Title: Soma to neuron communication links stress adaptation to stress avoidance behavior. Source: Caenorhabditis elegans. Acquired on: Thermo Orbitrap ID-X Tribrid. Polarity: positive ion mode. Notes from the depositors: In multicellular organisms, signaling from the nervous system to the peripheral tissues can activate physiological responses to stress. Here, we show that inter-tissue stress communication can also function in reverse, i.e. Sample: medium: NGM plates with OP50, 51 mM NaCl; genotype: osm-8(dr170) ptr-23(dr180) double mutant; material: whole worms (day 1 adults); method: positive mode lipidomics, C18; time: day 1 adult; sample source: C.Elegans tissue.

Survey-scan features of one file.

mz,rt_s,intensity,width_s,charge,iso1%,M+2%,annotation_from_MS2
432.238,39,5.8e7,6,-,-,-,
460.269,39,2.9e7,6,1,27,-,C26H38NO6+
846.442,39,8.0e6,5,1,52,-,
502.316,39,7.0e6,5,1,26,-,C29H44NO6+
547.280,39,3.0e6,5,1,28,-,
399.155,39,2.9e6,8,1,25,-,
283.175,39,2.3e6,6,1,11,-,
272.186,40,5.6e7,6,1,13,-,C14H26NO4+
532.327,40,6.1e6,5,-,-,-,
474.285,42,3.9e7,6,1,29,4,
346.222,42,4.8e6,8,1,17,-,
516.332,42,4.6e6,8,1,30,-,
441.332,43,4.0e6,8,-,-,-,C24H45N2O5+
453.167,45,2.3e7,6,1,26,7,
258.181,45,4.0e6,8,1,12,9,
867.371,45,3.6e6,8,1,54,19,
266.147,45,3.5e6,6,-,-,-,
252.132,45,2.2e6,6,-,-,-,
270.204,45,2.1e6,9,-,-,-,
274.176,46,1.7e7,6,1,11,-,C12H24N3O4+
360.238,46,7.1e6,12,1,17,-,C18H34NO6+
296.158,46,6.8e6,6,-,-,-,
338.194,46,4.1e6,6,-,-,-,
313.089,46,2.2e6,8,-,-,-,C12H18NaO8+
316.212,48,2.7e8,6,1,17,1,
485.358,48,2.9e7,6,1,28,-,C26H49N2O6+
348.210,48,5.9e6,6,-,-,-,
555.364,48,3.7e6,9,1,35,10,
362.759,48,2.4e6,6,2,32,-,
547.280,49,9.6e6,6,1,36,-,
251.185,51,5.1e6,6,1,15,17,C12H27O5+
474.269,51,3.9e6,9,1,20,4,
399.155,51,2.7e6,8,-,-,-,
273.167,51,2.2e6,9,1,15,-,
358.259,53,1.0e7,9,1,22,3,C19H36NO5+
460.254,53,2.8e6,20,1,26,-,
342.264,54,1.3e7,8,1,24,1,C19H36NO4+
384.772,54,9.6e6,9,2,44,-,
388.241,54,4.1e6,6,-,-,-,C22H34N3OS+
599.390,56,2.9e7,11,1,35,6,
768.536,56,5.7e6,11,1,48,12,
300.199,56,5.0e6,8,2,34,-,
353.222,56,3.6e6,6,1,25,-,C22H29N2O2+
330.227,56,2.8e6,6,1,15,-,
587.311,57,1.4e7,6,1,40,9,
619.283,59,7.5e6,8,1,35,6,
605.285,59,2.0e6,6,1,32,-,
287.175,60,3.1e6,9,1,15,-,C17H23N2O2+
430.243,65,5.2e7,9,1,23,-,
393.286,65,5.5e6,9,1,25,-,
376.259,65,2.3e6,9,1,24,-,C21H34N3O3+
421.317,66,2.0e6,9,1,29,-,
397.201,71,4.9e6,14,1,32,4,C24H29O5+
260.121,71,4.7e6,9,1,14,-,C14H18N3S+
298.201,71,3.3e6,6,-,-,-,C16H28NO4+
415.193,71,2.8e6,14,1,21,-,
413.217,71,2.3e6,9,1,20,-,
356.279,71,2.1e6,8,1,25,-,CAR 13:1; C20H37NO4 [M+H]+
415.211,72,4.5e8,14,1,26,4,
432.238,72,2.5e8,14,1,27,4,
846.441,72,8.9e7,11,1,54,15,
502.316,72,1.8e7,15,1,35,5,
437.193,72,1.6e7,17,1,26,4,
851.397,72,1.5e7,14,1,55,15,
458.253,72,1.4e7,12,1,26,3,C26H36NO6+
281.138,72,1.2e7,14,1,15,-,C15H21O5+
295.117,72,6.2e6,14,1,18,-,C15H19O6+
516.332,72,5.4e6,15,1,26,7,C30H46NO6+
270.315,72,3.7e6,9,1,29,-,
250.118,72,2.9e6,9,1,25,-,
460.269,74,6.9e7,18,1,30,4,C26H38NO6+
473.264,74,7.9e6,26,-,-,-,
488.300,74,3.4e6,18,1,31,-,
314.305,74,2.4e6,5,-,-,-,C19H40NO2+
526.361,88,4.1e6,12,2,56,-,
441.788,91,4.2e6,14,2,49,-,
556.275,91,3.0e6,9,1,29,5,C27H42NO11+
484.254,101,1.7e7,9,1,26,4,
512.285,101,2.9e6,9,1,30,6,
288.253,106,2.5e6,12,1,20,-,Lauryl diethanolamide; C16H33NO3 [M+H]+
882.568,109,3.8e6,17,1,55,16,
542.324,110,2.0e7,12,1,31,6,LPC 20:5; C28H48NO7P [M+H]+
500.277,110,4.0e6,9,1,30,4,LPE 20:5; C25H42NO7P [M+H]+
713.421,116,8.0e6,9,1,44,10,
518.324,118,4.5e6,12,1,29,6,LPC 18:3; C26H48NO7P [M+H]+
270.243,129,2.4e6,12,1,17,-,
279.159,132,1.4e7,12,1,19,1,
301.141,132,9.8e6,12,1,17,1,
288.290,132,3.0e6,11,1,16,-,
544.340,133,5.3e6,23,1,33,5,LPC 20:4; C28H50NO7P [M+H]+
494.324,133,3.1e6,11,1,27,5,
482.324,144,6.8e6,11,1,25,4,
478.293,148,5.7e6,8,1,26,4,
520.340,150,1.3e7,11,1,28,5,LPC 18:2; C26H50NO7P [M+H]+
305.269,151,2.1e6,15,1,18,-,C17H37O4+
412.342,159,3.0e6,9,1,26,4,CAR 17:1; C24H45NO4 [M+H]+
667.950,163,2.2e6,15,2,74,-,
284.258,165,1.1e7,12,1,18,1,NAE 15:1; C17H33NO2 [M+H]+
583.377,167,2.7e6,15,2,70,-,
466.293,168,6.6e6,6,1,25,4,LPE 17:1; C22H44NO7P [M+H]+
508.339,171,2.7e7,9,1,27,4,
546.355,171,5.3e6,11,1,32,6,LPC 20:3; C28H52NO7P [M+H]+
466.293,182,4.8e6,8,1,26,-,LPE 17:1; C22H44NO7P [M+H]+
574.319,182,2.7e6,17,1,34,-,
602.351,182,2.1e6,15,1,39,7,
426.358,185,3.6e6,8,1,27,-,C25H48NO4+
496.340,188,4.2e6,9,1,28,5,LPC 16:0; C24H50NO7P [M+H]+
583.377,188,3.6e6,9,2,69,-,
298.274,192,2.6e6,11,1,18,-,NAE 16:1; C18H35NO2 [M+H]+
480.308,194,3.1e7,6,1,26,4,LPE 18:1; C23H46NO7P [M+H]+
498.804,195,3.3e6,8,2,63,-,
996.600,195,2.6e6,8,1,54,23,
529.399,197,7.8e7,9,1,27,5,
522.355,197,4.0e7,9,1,28,5,
551.381,197,3.8e6,9,1,30,-,
528.393,198,5.1e6,9,-,-,-,
454.293,198,4.9e6,8,1,22,2,LPE 16:0; C21H44NO7P [M+H]+
620.392,205,4.3e6,12,1,36,7,C31H59NO9P+
480.308,206,1.4e7,6,1,25,4,LPE 18:1; C23H46NO7P [M+H]+
487.352,206,5.2e6,6,1,22,-,
399.310,209,5.6e6,11,1,22,2,
508.303,209,4.5e6,8,1,28,-,C24H47NO8P+
850.543,209,3.5e6,9,1,51,-,
417.321,209,3.1e6,9,1,24,-,C23H45O6+
357.300,209,2.8e6,9,1,21,-,MG 18:1; C21H40O4 [M+H]+
439.303,209,2.7e6,11,1,28,-,C23H44NaO6+
510.355,212,7.5e6,8,1,29,5,
531.274,212,3.7e6,9,1,35,7,
548.301,212,2.7e6,9,1,35,8,
576.332,212,2.4e6,9,1,38,-,
672.423,212,2.3e6,17,1,37,-,C35H63NO9P+
662.403,215,2.2e6,11,1,31,-,
646.408,217,2.1e6,14,1,37,-,
468.308,218,8.8e6,6,1,23,4,LPE 17:0; C22H46NO7P [M+H]+
440.373,220,5.4e6,6,1,27,-,CAR 19:1; C26H49NO4 [M+H]+
809.539,220,2.5e6,14,2,99,-,
654.332,224,1.7e7,8,1,35,8,
476.358,224,7.2e6,8,1,29,4,C25H50NO7+
441.321,224,6.9e6,8,1,26,-,
504.389,224,4.4e6,6,1,28,-,
686.439,224,4.2e6,11,1,42,-,
481.313,224,3.5e6,9,1,25,-,C25H46NaO7+
381.300,224,3.3e6,6,1,22,-,C23H41O4+
459.332,224,3.2e6,6,1,30,-,C25H47O7+
637.305,224,3.1e6,8,1,41,-,
682.363,224,2.9e6,6,1,43,-,
662.439,224,2.2e6,11,1,37,10,
536.371,227,2.4e7,8,1,28,5,LPC 19:1; C27H54NO7P [M+H]+
494.324,227,5.0e6,8,1,31,-,
724.966,227,4.0e6,14,2,94,-,
303.232,227,2.8e6,8,1,24,-,C20H31O2+
430.389,229,2.0e6,8,1,28,-,
640.393,230,4.3e6,8,2,70,-,
634.408,230,2.8e6,11,1,37,-,
494.324,235,5.6e6,6,1,24,-,
524.371,240,4.6e6,8,1,30,-,LPC 18:0; C26H54NO7P [M+H]+
326.342,243,4.5e6,6,1,21,-,C21H44NO+
518.368,246,1.9e7,8,1,30,5,C27H52NO8+
546.400,246,5.3e6,8,1,32,6,
523.324,246,3.2e6,9,1,31,6,
559.395,246,2.4e6,8,1,30,-,
482.324,247,1.1e7,6,1,25,-,
867.057,247,3.0e6,14,2,60,-,
858.527,252,2.8e6,11,1,53,-,
866.555,255,3.2e6,14,-,-,-,
781.982,256,3.3e6,6,2,84,-,
399.310,264,2.2e6,8,1,26,-,C23H43O5+
466.329,270,9.1e6,6,1,26,-,C23H48NO6P [M+H]+
836.543,270,2.3e6,29,1,53,-,
468.345,274,6.7e6,6,1,25,-,
382.368,276,3.4e6,6,1,24,-,NAE 22:1; C24H47NO2 [M+H]+
399.310,276,2.0e6,8,-,-,-,
923.571,290,2.3e6,8,2,109,-,
413.266,293,3.1e6,17,1,25,-,
379.318,296,2.5e6,9,1,23,-,C22H44NaO3+
824.543,309,2.1e6,9,1,49,-,C45H79NO10P+
540.498,319,3.1e6,6,1,40,-,C33H66NO4+
391.284,328,1.8e7,27,1,26,3,
436.342,328,5.2e6,35,1,27,4,C26H46NO4+
279.159,328,2.0e6,47,1,19,-,C16H23O4+
357.300,329,4.4e6,8,1,23,-,C21H41O4+
838.559,331,4.1e6,9,1,49,-,
820.548,331,2.2e6,12,1,50,-,
798.507,331,2.0e6,8,1,47,14,
802.559,335,2.7e6,17,1,52,-,
371.315,337,8.6e6,8,1,24,3,Di(2-ethylhexyl) adipate; C22H42O4 [M+H]+
642.464,337,2.7e6,8,1,39,10,
416.373,338,3.1e6,8,1,26,-,
774.506,344,3.5e6,12,1,48,11,C44H72NO8P [M+H]+
816.575,358,3.3e6,9,1,47,-,
812.522,360,4.7e6,9,1,53,16,
772.491,360,2.5e6,8,1,49,-,
800.522,366,3.2e7,11,1,51,15,C46H74NO8P [M+H]+
822.504,366,2.3e6,9,1,50,15,C46H74NNaO8P+
750.506,372,2.4e6,14,1,47,13,C42H72NO8P [M+H]+
788.522,381,2.5e6,11,1,53,16,
776.522,388,1.3e7,11,1,48,13,C44H74NO8P [M+H]+
848.519,393,6.9e6,14,1,55,14,
884.590,393,3.5e6,14,1,54,18,
826.538,396,2.7e8,11,1,53,15,C48H77NO8P+
1365.956,401,2.7e6,8,1,89,43,
540.426,402,1.1e7,8,1,33,6,C31H58NO6+
801.552,407,3.4e6,8,-,-,-,
814.537,414,6.7e6,9,1,55,15,
752.522,414,4.0e6,17,1,47,12,C42H74NO8P [M+H]+
824.519,422,4.8e6,12,1,51,13,C46H76NO8P [M+Na]+
784.491,422,2.4e6,8,1,56,28,C45H71NO8P+
802.538,423,1.2e8,11,1,50,13,
860.590,423,2.6e6,12,1,53,17,
440.410,425,2.6e7,9,1,28,4,C27H54NO3+
764.522,425,1.4e7,9,1,46,13,C43H75NO8P+
790.537,433,1.3e7,12,1,52,15,C45H77NO8P+
886.606,437,2.9e6,12,1,60,18,
828.553,439,1.2e8,11,1,53,14,C48H78NO8P [M+H]+
850.535,439,5.8e6,12,1,52,15,
397.404,442,7.0e6,8,1,31,6,C26H53O2+
379.393,442,2.3e6,8,1,30,-,C26H51O+
371.306,443,2.2e6,12,1,31,-,C24H39N2O+
728.522,446,3.2e6,11,1,49,11,PC 32:3; C40H74NO8P [M+H]+
900.559,446,2.4e6,6,1,52,19,C47H83NO13P+
752.522,448,2.8e7,9,1,47,12,C42H74NO8P [M+H]+
760.491,451,2.6e6,8,1,50,18,C43H71NO8P+
740.522,452,6.8e6,21,1,51,-,C41H75NO8P+
800.520,452,2.1e6,14,1,48,-,C44H76NO8P [M+Na]+
816.553,457,5.2e6,12,1,60,16,C47H79NO8P+
778.537,458,4.6e7,15,1,50,13,C44H76NO8P [M+H]+
828.553,460,1.3e8,11,1,53,15,C48H78NO8P [M+H]+
850.535,460,4.6e6,12,1,50,17,C48H78NO8P [M+Na]+
886.606,461,2.4e6,14,1,61,-,
786.507,468,2.5e6,8,1,51,-,C45H73NO8P+
728.522,475,4.5e6,9,1,43,12,C40H75NO8P+
792.554,475,3.6e6,9,1,50,15,C45H79NO8P+
862.606,477,2.7e6,17,1,58,16,
826.535,478,5.4e6,17,1,51,-,C46H78NO8P [M+Na]+
804.553,481,1.7e8,14,1,50,13,C46H79NO8P+
830.569,483,1.3e7,9,1,55,16,
766.538,486,9.4e7,9,1,47,12,
716.522,486,7.0e6,14,1,42,11,C39H74NO8P [M+H]+
788.520,487,3.1e6,11,1,46,12,
754.538,491,1.6e7,11,1,45,12,
413.399,497,6.7e6,8,1,29,4,C26H53O3+
852.550,507,4.3e6,14,1,57,13,
888.622,507,2.6e6,14,1,55,17,
830.569,509,1.2e8,12,1,53,15,
704.522,510,5.0e6,11,1,42,12,C38H75NO8P+
780.553,513,2.9e7,36,1,50,13,C44H78NO8P [M+H]+
762.506,515,4.0e6,9,1,50,27,C43H73NO8P+
723.588,515,2.1e6,8,1,45,11,
742.538,516,2.1e7,12,1,45,11,C41H76NO8P [M+H]+
568.457,516,5.3e6,8,1,36,8,C33H62NO6+
724.491,518,2.1e6,8,1,45,-,PE 35:5; C40H70NO8P [M+H]+
754.538,521,7.7e6,9,1,46,12,
806.569,529,5.2e7,9,1,49,14,C46H81NO8P+
792.553,532,1.7e8,9,1,50,13,C45H79NO8P+
814.535,533,4.3e6,14,1,50,13,C45H78NO8P [M+Na]+
689.559,535,4.7e6,9,1,40,10,
850.606,535,2.1e6,17,1,54,15,
830.569,536,1.7e7,9,1,54,15,
730.538,538,1.8e7,9,1,46,11,C40H77NO8P+
818.569,538,4.8e6,12,1,53,14,C47H80NO8P [M+H]+
692.522,538,2.9e6,8,1,41,9,C37H74NO8P [M+H]+
788.522,545,2.2e6,11,1,51,-,
768.553,547,2.9e7,11,1,48,13,
756.553,551,3.8e7,11,1,45,12,C42H78NO8P [M+H]+
778.536,551,2.4e6,11,1,50,-,
718.538,553,1.0e7,9,1,43,10,
794.569,554,5.2e6,18,1,51,14,C45H80NO8P [M+H]+
902.575,556,3.9e6,8,1,55,18,PI 38:5; C47H81O13P [M+NH4]+
730.538,561,1.2e7,9,1,44,12,C40H77NO8P+
468.441,561,9.7e6,9,1,31,5,
832.584,562,2.8e7,9,1,51,16,C48H82NO8P [M+H]+
768.553,565,5.0e7,9,1,47,13,
425.435,565,3.7e6,8,1,34,-,C28H57O2+
780.553,567,4.7e7,9,1,50,-,C44H78NO8P [M+H]+
750.507,568,2.5e6,8,1,44,-,PE 37:6; C42H72NO8P [M+H]+
806.569,571,2.8e8,12,1,51,13,C46H81NO8P+
757.557,573,5.2e6,12,1,27,5,
828.551,574,4.9e6,21,1,51,15,C46H80NO8P [M+Na]+
864.622,576,2.4e6,26,1,55,13,
782.569,580,6.0e7,17,1,47,13,
703.575,580,2.0e6,9,1,42,12,
706.538,582,4.9e6,9,1,43,11,C38H76NO8P [M+H]+
744.554,583,4.7e7,11,1,46,12,C41H78NO8P [M+H]+
794.569,583,4.3e7,9,1,49,14,C45H80NO8P [M+H]+
759.587,583,2.3e6,9,1,45,13,
718.538,589,1.0e7,9,1,45,12,
804.551,589,2.0e6,20,1,48,-,
832.585,594,3.7e7,14,1,52,15,C48H82NO8P [M+H]+
792.554,594,2.8e6,11,1,52,-,
854.566,594,2.1e6,12,1,55,14,
756.553,603,9.2e6,14,1,48,12,C42H78NO8P [M+H]+
744.554,605,5.4e7,9,1,45,11,C41H78NO8P [M+H]+
738.507,605,1.5e7,9,1,46,13,PE 36:5; C41H72NO8P [M+H]+
782.569,609,6.1e7,12,1,48,13,
764.522,611,2.3e7,9,1,46,13,PE 38:6; C43H74NO8P [M+H]+
794.569,615,7.3e7,11,1,50,13,C45H80NO8P [M+H]+
816.551,615,2.3e6,9,1,54,13,
678.509,617,3.0e6,11,1,51,13,
770.569,618,2.7e7,12,1,48,13,C43H80NO8P [M+H]+
702.507,623,2.7e6,9,1,44,11,PE 33:2; C38H72NO8P [M+H]+
808.585,626,1.0e8,12,1,51,14,
830.566,626,4.2e6,12,1,55,14,
866.638,626,3.1e6,12,1,54,16,
676.491,630,2.3e6,9,1,42,6,C36H71NO8P+
441.430,634,2.3e6,8,1,33,6,C28H57O3+
732.554,635,3.8e7,14,1,45,11,
792.551,635,4.5e6,14,1,49,-,
828.622,635,2.5e6,14,1,54,15,
770.569,637,1.5e8,11,1,48,12,C43H80NO8P [M+H]+
794.569,637,1.4e7,12,1,50,-,C45H80NO8P [M+H]+
738.647,640,2.5e7,9,1,44,11,
714.507,644,4.6e6,9,1,45,10,PE 34:3; C39H72NO8P [M+H]+
702.507,646,3.0e6,9,1,41,10,PE 33:2; C38H72NO8P [M+H]+
740.522,649,5.7e6,9,1,46,11,C41H75NO8P+
780.551,649,2.3e6,11,1,47,-,C42H80NO8P [M+Na]+
758.569,650,5.8e7,11,1,46,12,C42H81NO8P+
834.600,652,1.6e7,11,1,54,16,C48H84NO8P [M+H]+
752.522,655,2.0e7,9,1,45,12,PE 37:5; C42H74NO8P [M+H]+
782.569,656,9.9e6,8,1,48,14,
808.585,659,6.7e7,11,1,52,14,
830.566,659,2.8e6,9,1,51,15,
866.638,659,2.2e6,9,1,52,17,
586.438,661,2.2e6,8,1,41,9,
820.584,665,1.4e8,11,1,51,14,C47H82NO8P [M+H]+
842.566,665,4.0e6,12,1,54,16,C47H82NO8P [M+Na]+
766.538,667,3.4e6,11,1,51,15,PE 38:5; C43H76NO8P [M+H]+
878.638,667,2.5e6,15,1,54,17,
818.567,673,2.0e6,11,1,44,-,
796.585,675,4.7e7,11,1,49,14,C45H82NO8P [M+H]+
758.569,676,3.2e7,11,1,45,12,C42H81NO8P+
720.554,678,4.3e6,9,1,44,11,
752.522,679,7.8e6,11,1,48,12,PE 37:5; C42H74NO8P [M+H]+
728.522,679,2.5e6,12,1,51,12,
690.507,681,3.9e6,18,-,-,-,
784.584,682,1.5e8,11,1,50,13,
746.569,684,4.1e7,12,1,45,12,C41H80NO8P [M+H]+
806.567,685,4.1e6,17,1,47,-,
842.638,687,2.3e6,15,1,47,15,
834.600,688,2.6e6,11,1,52,14,C48H85NO8P+
822.600,690,2.8e6,26,1,54,15,C47H85NO8P+
716.523,693,3.6e6,9,1,44,11,PE 34:2; C39H74NO8P [M+H]+
758.569,696,1.1e8,11,1,47,12,C42H81NO8P+
780.551,696,3.8e6,12,1,50,11,C42H80NNaO8P+
728.523,696,2.8e6,11,1,47,12,
816.622,697,2.7e6,12,1,47,15,
740.523,700,3.4e6,8,1,49,12,PE 36:4; C41H74NO8P [M+H]+
766.538,703,4.2e6,9,1,48,-,PE 38:5; C43H76NO8P [M+H]+
796.585,706,2.9e7,11,1,48,14,C45H83NO8P+
469.498,706,2.1e6,8,1,35,6,
834.600,708,8.0e6,9,1,56,16,C48H84NO8P [M+H]+
778.538,708,3.6e6,9,1,47,-,C44H77NO8P+
658.598,708,2.0e6,9,1,40,9,
613.540,709,8.4e6,9,1,43,11,C37H73O6+
630.567,709,2.1e6,8,1,46,11,
753.613,711,1.5e8,11,1,44,11,
808.585,711,2.8e7,11,1,49,-,
752.607,713,9.4e6,9,-,-,-,
775.595,713,3.8e6,12,1,43,12,
754.538,714,2.9e6,11,1,44,10,
810.601,722,6.9e7,11,1,50,14,C46H84NO8P [M+H]+
716.523,722,7.1e6,9,1,46,9,C39H74NO8P [M+H]+
832.582,722,2.4e6,12,1,52,-,C46H84NO8P [M+Na]+
822.600,725,3.1e7,11,1,53,15,C47H85NO8P+
742.538,726,1.5e7,9,1,45,11,PE 36:3; C41H76NO8P [M+H]+
704.523,728,3.5e6,11,1,45,12,PE 33:1; C38H74NO8P [M+H]+
734.569,729,7.8e6,11,1,43,12,
796.586,734,2.8e6,11,1,47,-,C45H82NO8P [M+H]+
746.569,737,1.6e7,9,1,45,12,
716.523,740,5.4e6,9,1,43,12,PE 34:2; C39H74NO8P [M+H]+
772.585,743,1.9e8,12,1,48,12,C43H82NO8P [M+H]+
794.567,744,5.1e6,15,1,49,11,
630.567,746,3.5e6,9,1,42,9,C37H76NO6+
830.638,747,3.4e6,20,1,52,13,
836.616,749,2.8e6,11,1,56,17,
754.538,751,3.7e6,9,1,47,12,C42H77NO8P+
784.585,755,3.3e6,12,1,48,14,
766.538,757,2.4e7,9,1,50,-,PE 38:5; C43H76NO8P [M+H]+
822.601,763,3.6e7,9,1,51,14,C47H85NO8P+
742.538,763,2.5e6,9,1,44,11,PE 36:3; C41H76NO8P [M+H]+
768.554,767,3.7e6,11,1,50,14,
836.616,770,2.4e6,11,1,48,14,
758.569,770,2.1e6,11,1,52,-,C42H80NO8P [M+H]+
810.600,773,7.5e6,11,1,54,16,C46H84NO8P [M+H]+
730.538,775,9.1e6,11,1,46,11,PE 35:2; C40H76NO8P [M+H]+
792.590,778,2.3e6,9,1,52,-,
761.616,781,2.0e6,9,1,46,13,
820.582,782,2.6e6,9,1,55,-,C45H84NNaO8P+
856.653,782,2.5e6,8,1,49,14,
734.569,782,2.1e6,9,1,48,11,
798.600,784,5.9e7,9,1,50,13,C45H85NO8P+
704.522,784,6.5e6,9,1,45,11,
760.584,787,3.6e7,12,1,46,12,C42H82NO8P [M+H]+
730.538,789,1.1e7,11,1,43,11,PE 35:2; C40H76NO8P [M+H]+
786.600,792,1.4e8,12,1,49,12,C44H85NO8P+
808.582,795,4.2e6,18,1,53,13,
844.653,796,3.0e6,17,1,53,15,
742.538,801,3.5e6,9,1,45,13,PE 36:3; C41H76NO8P [M+H]+
780.554,808,2.5e6,9,1,49,-,C44H79NO8P+
794.606,810,3.4e6,11,1,49,14,PC O-38:5; C46H84NO7P [M+H]+
810.600,813,6.6e6,9,1,53,-,C46H84NO8P [M+H]+
